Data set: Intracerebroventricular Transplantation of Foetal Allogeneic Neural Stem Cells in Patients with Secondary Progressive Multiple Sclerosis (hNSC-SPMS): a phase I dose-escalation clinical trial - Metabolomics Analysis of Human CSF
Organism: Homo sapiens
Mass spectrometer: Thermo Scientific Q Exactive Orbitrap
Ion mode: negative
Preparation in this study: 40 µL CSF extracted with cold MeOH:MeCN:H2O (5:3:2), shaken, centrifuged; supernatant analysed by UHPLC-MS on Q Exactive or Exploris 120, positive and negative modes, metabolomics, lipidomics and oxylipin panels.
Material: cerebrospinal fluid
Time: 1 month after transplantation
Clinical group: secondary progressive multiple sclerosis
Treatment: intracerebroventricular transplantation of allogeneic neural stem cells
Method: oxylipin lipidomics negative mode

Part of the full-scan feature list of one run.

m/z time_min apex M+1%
519.855 5.77 1.0e5 -
463.095 5.77 8.2e4 -
389.058 5.77 5.0e4 -
301.006 5.77 3.7e4 -
414.997 5.77 3.1e4 -
467.053 5.77 3.0e4 -
612.711 5.77 2.7e4 -
625.167 5.77 2.3e4 -
680.154 5.77 2.3e4 -
306.961 5.77 2.0e4 -
723.145 5.77 8.0e4 -
571.111 5.77 7.7e4 44
735.063 5.77 5.2e4 36
415.092 5.77 4.7e4 -
477.343 5.77 4.1e4 -
165.261 5.78 2.5e5 -
719.149 5.78 2.4e5 65
164.821 5.78 1.6e5 -
167.019 5.78 6.9e4 -
747.169 5.78 5.1e4 -
150.988 5.78 4.5e4 -
169.034 5.78 4.0e4 -
682.150 5.78 3.8e4 -
774.204 5.78 3.6e4 -
773.204 5.78 3.2e4 -
739.192 5.78 2.9e4 -
138.066 5.78 2.7e4 -
714.162 5.78 2.6e4 -
299.051 5.78 2.5e4 -
465.094 5.78 2.2e4 -
164.818 5.79 2.3e5 -
746.169 5.79 4.2e4 -
210.066 5.79 6.8e4 -
300.044 5.79 5.5e4 -
492.996 5.79 5.0e4 -
741.118 5.79 4.7e4 -
755.132 5.79 4.4e4 -
433.011 5.79 2.7e4 -
754.191 5.79 2.5e4 -
179.019 5.79 2.2e4 -
490.996 5.80 1.5e5 -
734.095 5.80 1.4e5 74
491.998 5.80 9.4e4 -
756.115 5.80 9.2e4 -
757.114 5.80 8.1e4 78
677.094 5.80 5.4e4 -
736.172 5.80 2.6e4 -
447.064 5.80 1.4e5 46
358.014 5.80 3.3e4 -
323.220 5.80 2.2e4 -
255.233 5.81 1.4e5 -
667.141 5.82 2.1e5 53
685.152 5.82 1.7e5 57
793.169 5.82 1.6e5 70
721.126 5.82 7.7e4 64
565.109 5.82 3.4e4 -
639.036 5.82 2.4e4 -
585.046 5.82 2.4e4 -
206.996 5.82 4.0e4 -
733.119 5.82 2.6e4 -
579.070 5.83 2.4e5 52
625.148 5.83 2.3e5 53
715.126 5.83 1.8e5 50
797.127 5.83 1.5e5 66
761.150 5.83 1.5e5 69
655.066 5.83 1.3e5 59
223.376 5.83 1.1e5 -
239.445 5.83 8.6e4 -
581.104 5.83 6.8e4 -
283.086 5.83 6.7e4 -
222.679 5.83 6.7e4 -
238.672 5.83 5.6e4 -
463.059 5.83 4.7e4 -
729.087 5.83 3.0e4 -
565.016 5.84 5.2e4 -
727.109 5.84 3.5e4 -
566.017 5.84 3.3e4 -
222.683 5.84 6.1e4 -
238.677 5.84 4.4e4 -
141.029 5.84 2.3e4 -
210.124 5.84 2.0e4 -
657.158 5.85 2.1e5 38
750.135 5.85 3.9e4 -
171.055 5.85 2.7e4 -
659.157 5.87 3.4e4 -
713.055 5.87 3.4e4 -
779.116 5.88 1.5e5 78
223.375 5.88 2.7e4 -
196.108 5.88 2.4e4 -
143.081 5.88 2.2e4 -
136.058 5.88 2.0e4 -
283.264 5.88 1.2e5 -
196.072 5.88 2.3e4 -
774.206 5.89 3.7e4 -
146.060 5.89 2.7e4 -
653.086 5.90 2.7e5 61
719.149 5.90 1.8e5 64
752.194 5.90 9.1e4 -
563.129 5.90 8.5e4 42
753.195 5.90 8.0e4 51
